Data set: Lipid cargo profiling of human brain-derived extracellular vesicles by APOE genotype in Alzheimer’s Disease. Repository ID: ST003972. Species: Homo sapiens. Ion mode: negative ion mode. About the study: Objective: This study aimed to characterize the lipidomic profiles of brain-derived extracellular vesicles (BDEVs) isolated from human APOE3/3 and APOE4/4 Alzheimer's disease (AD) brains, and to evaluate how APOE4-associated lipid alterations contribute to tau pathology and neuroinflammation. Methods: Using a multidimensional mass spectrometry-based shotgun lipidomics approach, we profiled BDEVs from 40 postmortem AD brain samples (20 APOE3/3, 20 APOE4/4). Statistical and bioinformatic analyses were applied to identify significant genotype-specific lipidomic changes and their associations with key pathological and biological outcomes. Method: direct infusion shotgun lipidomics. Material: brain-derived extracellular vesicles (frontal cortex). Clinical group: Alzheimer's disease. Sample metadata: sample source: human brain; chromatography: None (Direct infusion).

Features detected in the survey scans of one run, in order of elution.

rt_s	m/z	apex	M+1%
3	577.264	7.2e4	-
3	974.920	8.2e4	-
4	912.572	8.3e4	-
9	697.611	7.9e4	-
10	904.933	8.4e4	-
10	644.503	7.8e4	-
12	752.850	8.2e4	-
12	854.584	7.2e4	-
13	867.597	8.5e4	-
13	660.555	7.5e4	-
14	914.505	7.6e4	-
14	644.961	7.4e4	-
14	650.944	8.3e4	-
14	779.159	7.8e4	-
15	608.921	7.1e4	-
15	668.380	8.3e4	-
15	752.559	7.8e4	-
16	638.368	7.5e4	-
17	621.445	8.3e4	-
17	720.207	8.2e4	-
18	795.520	8.4e4	-
18	918.545	8.1e4	-
18	627.477	7.8e4	-
18	661.548	7.3e4	-
19	867.933	7.8e4	-
19	854.584	8.5e4	-
19	988.847	7.0e4	-
19	875.660	6.0e4	-
20	781.539	8.6e4	-
20	828.514	8.4e4	-
20	912.570	8.0e4	-
20	744.483	8.4e4	-
20	594.964	8.2e4	-
20	570.466	7.7e4	-
20	790.504	7.0e4	-
20	699.982	6.4e4	-
21	551.957	8.3e4	-
21	668.577	8.1e4	-
21	562.316	7.7e4	-
21	850.932	7.2e4	-
